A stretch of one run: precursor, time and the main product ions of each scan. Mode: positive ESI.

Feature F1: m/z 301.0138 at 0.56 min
mz,intensity
107.0592,13
108.0677,25
134.0668,5
158.0718,4
159.0767,9
168.0515,3
169.0608,13
170.0703,4
180.0275,2
184.0729,3
185.0803,49
186.0879,100
187.0903,14
204.0305,15
204.0777,2
205.0357,2
206.0253,8
219.0418,10
220.0464,3
221.0570,47
222.0618,5
223.0545,13

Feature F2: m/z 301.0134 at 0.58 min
mz,intensity
107.0585,14
108.0668,20
146.0711,2
159.0776,5
168.0559,3
169.0617,6
170.0689,2
184.0727,3
185.0803,72
186.0879,100
187.0909,10
204.0291,21
204.0832,2
205.0366,2
206.0271,6
207.0310,2
219.0432,8
221.0561,55
222.0604,4
222.1079,2
223.0545,17

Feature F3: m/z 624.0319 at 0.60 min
mz,intensity
393.9689,3
455.9851,2
475.9907,3
477.9878,4
540.0037,11
558.0135,4
622.0280,100
624.0309,2

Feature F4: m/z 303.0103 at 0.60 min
mz,intensity
107.0595,19
108.0668,31
109.0707,3
131.0607,2
134.0672,2
142.0536,5
146.0672,3
158.8499,2
159.0764,13
160.0846,3
169.0625,6
170.0675,6
184.0744,3
185.0798,77
186.0872,100
187.0916,14
204.0299,18
205.0322,5
206.0277,12
219.0434,5
220.0440,3
221.0559,58
222.0604,17
223.0527,23
224.0565,4

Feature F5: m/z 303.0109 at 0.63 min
mz,intensity
102.0904,3
107.0589,12
108.0667,22
109.0693,4
133.0587,2
134.0692,2
155.0348,2
157.0739,2
158.0687,2
159.0753,6
160.0809,3
168.0505,4
169.0621,8
170.0675,5
184.0722,4
185.0801,54
186.0878,100
187.0901,20
204.0305,11
205.0337,5
206.0276,7
219.0404,8
220.0488,4
221.0567,44
222.0596,16
223.0539,26
224.0546,4
233.8717,2

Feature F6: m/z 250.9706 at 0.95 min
mz,intensity
113.9619,23
114.9631,11
115.9579,100
116.9648,9
118.9638,10
121.0302,15
131.9124,11
133.8211,12
133.9673,18
134.9713,10
140.9620,10
147.0517,10
158.9501,10
161.9717,10
164.0936,10
165.0908,8
165.9117,12
167.9432,13
168.0127,9
169.8704,9
170.2100,11
171.9129,11
184.9591,11
190.9270,10
192.9153,10
193.1611,10
194.9555,9
201.8798,12
203.0281,9
203.8617,9
211.8543,10
211.9600,10
227.9614,10
229.8381,13
234.8893,13
249.1533,9

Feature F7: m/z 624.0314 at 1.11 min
mz,intensity
393.9684,3
455.9859,3
475.9920,3
477.9859,5
540.0043,13
558.0141,4
622.0287,100
624.0322,2

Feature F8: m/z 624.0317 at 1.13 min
mz,intensity
393.9684,2
455.9845,2
475.9923,3
477.9878,4
540.0042,11
558.0145,4
622.0288,100
624.0321,2

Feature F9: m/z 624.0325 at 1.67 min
mz,intensity
393.9680,3
455.9847,2
475.9906,3
477.9877,4
540.0042,10
558.0149,4
622.0287,100
624.0327,2

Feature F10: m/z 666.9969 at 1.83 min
mz,intensity
390.7539,2
393.9668,3
475.9934,2
540.0027,11
540.9997,3
558.0088,3
602.0187,3
622.0261,100
623.0295,19
624.0342,2

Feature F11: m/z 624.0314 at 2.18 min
mz,intensity
331.9526,2
393.9681,3
413.9734,2
415.9696,2
455.9852,3
475.9916,3
477.9872,5
540.0046,13
558.0143,4
622.0286,100
624.0322,2

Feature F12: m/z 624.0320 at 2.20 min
mz,intensity
393.9680,3
455.9850,2
475.9913,3
477.9867,5
540.0040,12
558.0138,4
622.0284,100
624.0315,2

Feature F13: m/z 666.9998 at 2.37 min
mz,intensity
125.0053,2
207.7600,2
226.9091,3
269.9330,4
283.1281,3
309.9480,3
339.8441,3
376.7825,2
391.9693,2
392.0380,3
393.9698,3
395.9636,3
397.4469,3
418.9721,3
446.0511,2
448.7252,3
455.9796,4
457.9773,3
470.4402,2
475.9925,4
477.9858,5
478.2330,3
495.8813,3
499.9977,2
517.9987,3
536.0557,2
540.0036,15
543.1345,2
558.0272,3
587.0584,2
602.0152,8
621.6585,2
622.0276,100
622.8486,3
623.0281,18
624.0310,4

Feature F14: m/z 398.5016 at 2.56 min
mz,intensity
98.9598,12
115.9584,100
125.9941,19
131.9741,11
133.9674,32
151.0193,10
167.9355,9
176.8716,9
220.8578,14
239.8753,10
243.9367,11
245.9301,10
245.9787,13
247.9328,23
254.9270,14
273.0446,10
274.9223,11
290.9263,18
304.8978,9
310.9848,9
312.9182,9
313.9377,13
316.9817,11
329.9919,9
332.9488,10
334.8096,9
352.9468,10
353.8148,12
355.9523,10
373.9634,14
375.9578,13
376.9420,11
393.9672,24
395.9629,16

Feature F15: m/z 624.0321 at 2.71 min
mz,intensity
393.9692,3
455.9841,3
475.9922,3
477.9871,5
540.0041,13
558.0141,4
622.0285,100
624.0319,2

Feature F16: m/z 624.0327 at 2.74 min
mz,intensity
331.9525,2
393.9679,3
415.9709,2
455.9852,3
475.9913,3
477.9878,5
540.0043,14
558.0146,5
622.0284,100
624.0328,2

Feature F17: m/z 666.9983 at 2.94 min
mz,intensity
136.0655,4
149.0616,5
270.9201,6
272.8999,4
295.1879,4
309.9444,5
319.1954,6
328.0277,4
331.9451,4
351.9662,4
353.9567,4
368.2116,5
371.9707,5
375.7296,4
388.2001,4
396.0727,5
425.6796,5
426.0652,5
426.3689,4
452.8781,4
476.6561,4
476.9773,5
477.9856,5
500.9224,6
506.4007,4
520.0182,4
534.7032,4
540.0015,21
555.8597,4
558.0148,6
602.0223,4
622.0278,100
623.0280,19
624.0321,5
625.0679,4
645.9639,5

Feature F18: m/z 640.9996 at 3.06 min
mz,intensity
136.0609,11
151.8927,12
152.0520,11
167.9947,14
211.0797,10
224.0675,13
251.0426,12
285.9044,12
286.9271,10
294.9560,10
298.0022,14
318.9932,9
321.9432,10
331.9387,10
335.8069,10
337.1999,10
359.1754,10
388.8939,10
393.9594,10
395.9544,12
409.7989,12
419.1716,10
449.2519,11
451.8087,11
456.7744,11
459.0671,10
467.8699,12
482.8565,13
501.6749,13
514.9044,10
526.2748,13
582.0195,10
583.0438,10
601.6556,10
602.0225,100
623.0076,11

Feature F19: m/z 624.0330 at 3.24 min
mz,intensity
393.9691,3
413.9739,2
455.9851,3
475.9914,3
477.9871,5
540.0045,13
558.0153,4
622.0286,100
624.0314,2

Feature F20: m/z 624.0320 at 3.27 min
mz,intensity
331.9512,2
393.9687,4
413.9744,2
415.9695,2
455.9849,3
475.9917,3
477.9889,4
540.0043,12
558.0135,4
622.0288,100

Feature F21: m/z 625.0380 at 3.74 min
mz,intensity
331.9520,3
393.9680,4
413.9733,3
415.9703,3
455.9872,4
475.9915,5
477.9882,6
540.0042,17
541.0066,5
558.0133,5
622.0278,100
623.0305,35

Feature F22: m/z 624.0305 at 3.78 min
mz,intensity
393.9684,3
413.9738,2
455.9859,3
475.9926,3
477.9873,6
540.0042,13
558.0152,4
622.0287,100
624.0320,2

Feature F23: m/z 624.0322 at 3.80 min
mz,intensity
393.9683,4
413.9742,2
415.9725,2
455.9854,3
475.9925,3
477.9874,7
540.0047,14
558.0147,5
622.0286,100
624.0323,3

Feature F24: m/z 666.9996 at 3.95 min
mz,intensity
139.0498,4
155.0844,3
171.9468,3
246.9930,3
288.9273,3
306.3400,3
309.9526,3
322.9355,3
324.8244,3
329.8234,3
329.9591,3
331.9495,3
333.0877,3
338.7603,3
341.0179,2
373.9634,3
391.9733,3
413.9722,3
424.7085,4
451.1498,3
455.9923,6
456.1967,2
456.9740,3
477.9899,7
530.1443,3
540.0024,13
541.0472,3
558.0330,4
577.0689,3
605.1758,3
622.0283,100
622.2045,3
623.0374,14
624.0239,5
629.0306,3
651.6912,2

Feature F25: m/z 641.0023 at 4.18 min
mz,intensity
160.9690,13
215.0811,15
230.1065,17
285.9650,12
298.1293,17
309.1019,15
309.9482,13
321.0416,14
328.9973,21
331.9641,15
341.9915,15
361.1703,13
370.2326,18
414.8972,14
449.1425,12
459.9749,15
475.6590,15
483.0926,14
487.7657,16
494.2760,13
499.6917,14
506.4012,13
517.9969,15
518.6779,15
520.0098,13
529.4262,14
536.0284,14
541.0244,14
580.3688,17
582.0156,25
582.0509,16
586.4762,14
602.0264,100
603.0364,19
604.0323,24
617.9650,12

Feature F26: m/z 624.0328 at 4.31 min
mz,intensity
393.9695,3
413.9749,3
415.9704,2
455.9850,3
475.9908,3
477.9868,6
540.0051,14
541.0071,2
558.0149,5
622.0290,100
624.0331,2

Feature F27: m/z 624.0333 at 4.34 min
mz,intensity
331.9522,2
393.9691,4
413.9745,2
415.9706,2
455.9854,3
475.9919,3
477.9884,6
540.0047,14
558.0148,4
622.0289,100
624.0330,3

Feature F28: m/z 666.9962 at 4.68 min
mz,intensity
122.0318,3
126.1035,3
129.1012,3
136.0587,3
167.0146,4
178.9903,3
285.1287,3
294.1544,3
316.1064,4
331.9673,4
345.8291,3
346.0546,3
374.9099,3
381.9749,3
392.7808,4
403.0826,5
407.3160,3
411.2854,4
415.0876,3
415.9850,4
431.0038,3
436.3937,3
441.7127,3
477.9924,6
491.0156,3
494.0041,3
540.0040,9
548.5873,3
558.0048,5
561.8096,3
594.5917,4
602.0332,3
621.9119,4
622.0273,100
622.1005,11
623.0327,14

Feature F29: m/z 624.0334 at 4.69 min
mz,intensity
393.9688,4
413.9763,2
415.9712,2
455.9852,2
475.9919,3
477.9875,6
540.0042,13
558.0159,5
622.0286,100
624.0328,3

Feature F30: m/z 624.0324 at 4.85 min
mz,intensity
331.9511,2
393.9690,4
413.9739,2
415.9714,2
455.9849,3
475.9926,3
477.9870,5
540.0038,12
541.0051,2
558.0157,4
622.0286,100
624.0323,2

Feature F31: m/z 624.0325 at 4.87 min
mz,intensity
331.9524,2
393.9693,4
413.9733,2
415.9698,3
455.9873,4
475.9910,3
477.9872,6
540.0040,14
541.0084,2
558.0152,5
622.0287,100
624.0307,3

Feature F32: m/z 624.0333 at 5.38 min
mz,intensity
331.9513,2
393.9695,4
413.9762,2
455.9851,3
475.9925,4
477.9873,6
540.0048,14
558.0142,4
622.0287,100
624.0320,2

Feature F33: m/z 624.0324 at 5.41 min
mz,intensity
331.9521,2
393.9691,3
413.9745,2
415.9702,2
455.9854,3
475.9926,4
477.9875,6
540.0051,13
558.0142,4
622.0287,100
624.0320,2

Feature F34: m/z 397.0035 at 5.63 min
mz,intensity
114.9654,13
115.9592,16
143.0182,14
150.8950,12
153.0195,11
154.9831,10
157.0613,17
168.0556,15
169.0590,37
177.0237,18
180.0335,13
184.0305,11
189.8932,11
191.9614,11
195.0668,12
204.0296,94
205.0361,26
206.0278,28
212.9120,11
220.0255,100
220.0924,11
221.0223,19
222.0223,37
223.0209,11
227.9287,11
264.9015,11
267.9932,14
279.2167,11
286.9780,14
314.2046,12
321.2102,21
331.2219,14
333.3676,12
337.2040,20
357.9967,11
375.9693,12

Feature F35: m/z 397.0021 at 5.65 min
mz,intensity
115.9598,16
130.0357,11
130.9982,8
133.0694,10
133.9661,14
136.9599,8
137.1740,9
141.0448,8
157.0289,8
159.0105,8
159.9443,8
167.9382,10
168.0555,10
169.0610,23
191.9614,10
202.9519,8
204.0302,100
205.0405,21
206.0249,13
206.9388,9
207.0400,13
220.0246,57
221.0260,20
222.0231,17
244.9388,9
254.9350,9
258.1028,9
267.9901,23
280.9385,9
283.9653,19
313.2063,11
316.9837,8
321.2175,10
333.2441,8
337.8723,8
397.0027,10

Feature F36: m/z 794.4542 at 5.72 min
mz,intensity
103.0507,15
110.0700,23
120.0797,33
126.0522,16
129.1008,100
141.1004,16
159.0895,28
172.0800,14
173.0533,16
177.0992,18
185.0901,14
201.1192,14
213.0849,16
217.0884,20
229.0891,28
240.1376,13
242.1827,14
245.0892,15
246.0875,22
283.1352,13
331.1668,14
340.1452,15
353.1824,15
368.1589,17
377.1476,14
377.1829,13
406.1617,17
414.8733,21
451.1777,17
533.7822,17
547.7853,16
591.2812,14
621.3123,19
622.3073,13
622.8179,17
729.9308,15

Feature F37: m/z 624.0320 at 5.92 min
mz,intensity
331.9512,3
393.9676,3
413.9749,2
415.9704,2
455.9851,3
475.9913,3
477.9879,6
540.0047,15
558.0144,4
622.0284,100
624.0320,3

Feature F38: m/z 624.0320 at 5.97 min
mz,intensity
393.9686,3
413.9751,2
455.9866,3
475.9921,3
477.9870,5
540.0048,12
558.0153,4
622.0290,100
624.0334,3

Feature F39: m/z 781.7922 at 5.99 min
mz,intensity
102.0539,20
115.0498,11
120.0796,78
121.0826,10
129.1012,82
130.0634,37
130.1037,10
132.0800,12
136.0742,36
157.0966,13
159.0907,100
160.0916,15
170.0591,16
173.1272,10
175.0863,15
185.0930,9
185.1625,11
187.0854,14
187.1050,10
203.0825,14
213.1573,13
215.1384,9
216.0995,13
217.0987,10
230.1487,10
233.0921,22
240.1331,12
243.1327,10
244.0900,13
249.1225,14
260.1388,13
288.1331,10
299.1019,15
316.1265,11
773.3544,17
774.3562,10

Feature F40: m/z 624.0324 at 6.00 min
mz,intensity
393.9687,3
413.9752,2
455.9858,3
475.9931,3
477.9883,6
540.0049,14
558.0135,5
622.0293,100
624.0331,2

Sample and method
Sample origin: Homo sapiens
MS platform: maXis
Study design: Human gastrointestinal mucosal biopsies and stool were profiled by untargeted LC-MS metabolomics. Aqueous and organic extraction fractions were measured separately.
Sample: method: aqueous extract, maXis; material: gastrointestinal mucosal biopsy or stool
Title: Human dataset
Keywords: Human, Gastrointestinal tract
Repository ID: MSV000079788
